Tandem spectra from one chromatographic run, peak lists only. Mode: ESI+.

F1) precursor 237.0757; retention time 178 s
55.935 <159>;
95.086 <92>;
109.101 <62>;
169.933 <81>;
183.912 <186>;
201.922 <99>;
203.938 <57>;
213.922 <254>;
219.174 <57>;
222.052 <2766>;
223.056 <212>;
237.075 <10000>

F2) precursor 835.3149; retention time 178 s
205.047 <10000>;
206.050 <467>;
218.054 <409>;
232.071 <234>;
249.073 <323>;
394.138 <235>;
411.142 <230>;
412.149 <795>;
413.155 <333>;
415.135 <1884>;
425.157 <3579>;
426.159 <440>;
427.135 <211>;
429.151 <2212>;
430.155 <225>;
439.173 <212>;
835.308 <312>

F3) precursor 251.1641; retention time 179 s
57.071 <1123>;
67.055 <2717>;
69.070 <344>;
79.055 <2223>;
81.070 <2177>;
83.050 <1055>;
85.065 <10000>;
91.055 <944>;
93.070 <1812>;
95.086 <1169>;
99.081 <1609>;
105.070 <2439>;
107.086 <5278>;
109.101 <1034>;
111.044 <4802>;
111.081 <908>;
121.101 <1343>;
123.081 <618>;
125.096 <682>;
131.085 <2020>;
133.101 <645>;
135.044 <307>;
135.080 <815>;
135.117 <489>;
145.101 <1401>;
147.117 <950>;
149.059 <671>;
149.096 <1830>;
151.075 <2700>;
159.117 <360>;
177.091 <1979>;
187.147 <1246>;
205.159 <776>;
215.142 <357>;
233.153 <915>;
251.163 <1323>

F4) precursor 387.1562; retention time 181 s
114.091 <378>;
137.059 <864>;
151.039 <217>;
167.070 <306>;
181.049 <319>;
191.082 <315>;
295.106 <265>;
296.114 <563>;
326.127 <403>;
327.133 <2949>;
328.137 <272>;
369.144 <10000>;
370.147 <1055>;
387.154 <5547>

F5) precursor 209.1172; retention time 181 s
55.019 <2421>;
55.055 <2871>;
64.938 <1394>;
67.055 <3120>;
69.070 <2465>;
79.055 <4890>;
81.070 <4194>;
83.086 <2303>;
91.055 <1772>;
93.034 <1414>;
93.070 <8726>;
95.050 <1737>;
95.086 <10000>;
97.065 <2031>;
99.044 <1390>;
105.070 <1968>;
106.041 <2443>;
107.050 <2206>;
107.086 <7588>;
109.065 <1528>;
109.101 <3120>;
117.070 <2349>;
119.086 <1688>;
121.065 <5879>;
121.101 <2178>;
125.060 <1342>;
133.101 <1305>;
135.117 <7031>;
145.101 <5601>;
149.059 <5967>;
149.133 <1232>;
163.112 <4087>;
177.055 <2378>;
185.927 <2532>;
186.927 <2261>;
203.938 <5557>

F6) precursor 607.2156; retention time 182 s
114.092 <619>;
151.039 <729>;
176.044 <524>;
177.052 <219>;
187.036 <485>;
189.052 <287>;
201.052 <750>;
363.118 <1317>;
364.127 <206>;
365.134 <270>;
367.114 <562>;
379.115 <1532>;
381.130 <941>;
382.138 <2563>;
383.146 <876>;
394.138 <4272>;
395.143 <626>;
397.077 <228>;
397.125 <4412>;
398.128 <547>;
411.143 <1175>;
412.149 <10000>;
413.151 <1407>

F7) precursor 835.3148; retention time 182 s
175.036 <614>;
205.047 <10000>;
206.050 <576>;
218.055 <356>;
249.072 <321>;
394.140 <258>;
411.143 <263>;
412.149 <582>;
413.155 <302>;
415.135 <1373>;
425.157 <3357>;
426.159 <497>;
429.152 <1599>;
430.154 <227>;
455.166 <271>

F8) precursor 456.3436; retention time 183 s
63.952 <457>;
63.956 <518>;
69.070 <257>;
96.081 <402>;
113.108 <320>;
114.091 <10000>;
115.075 <224>;
115.095 <361>;
132.102 <512>;
165.090 <220>;
209.164 <475>;
211.180 <373>;
226.191 <325>;
227.175 <874>;
228.159 <3423>;
229.162 <257>;
245.185 <881>;
340.259 <462>;
341.242 <1078>;
358.269 <679>

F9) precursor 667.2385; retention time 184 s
62.890 <311>;
75.105 <300>;
114.091 <518>;
140.042 <345>;
148.825 <312>;
161.059 <388>;
189.053 <438>;
205.047 <1937>;
257.974 <402>;
266.060 <318>;
329.100 <441>;
349.765 <396>;
381.288 <328>;
425.119 <2815>;
439.135 <443>;
440.144 <10000>;
441.146 <1648>;
506.237 <367>;
656.336 <364>;
667.232 <1390>

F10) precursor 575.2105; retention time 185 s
83.011 <534>;
95.011 <673>;
107.086 <338>;
113.021 <648>;
114.092 <1627>;
131.049 <457>;
171.854 <451>;
176.045 <454>;
185.042 <2261>;
193.086 <809>;
201.036 <843>;
201.053 <728>;
202.060 <451>;
203.052 <6035>;
216.075 <10000>;
217.082 <1992>;
227.934 <405>;
228.159 <631>;
298.938 <347>;
311.720 <346>;
365.135 <1619>;
537.582 <469>;
575.207 <1962>

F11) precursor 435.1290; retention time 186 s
64.956 <1212>;
85.029 <391>;
114.091 <720>;
149.024 <227>;
167.070 <680>;
181.049 <390>;
187.076 <207>;
227.070 <1851>;
233.080 <360>;
255.065 <10000>;
256.069 <823>;
259.129 <306>;
273.075 <2566>;
375.136 <290>;
377.193 <203>

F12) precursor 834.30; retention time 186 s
175.036 <220>;
205.047 <10000>;
206.050 <1163>;
412.148 <291>;
425.157 <3115>;
426.160 <1109>

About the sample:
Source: Euphorbiaceae
MS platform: Q-Exactive Plus
Preparation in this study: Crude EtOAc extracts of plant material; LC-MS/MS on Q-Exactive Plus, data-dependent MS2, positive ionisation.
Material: plant crude extract
Method: Q-Exactive Plus, ddMS2, positive mode
Setting: New Caledonia
Extract: ethyl acetate
Title: New Caledonian Euphorbiaceae part2
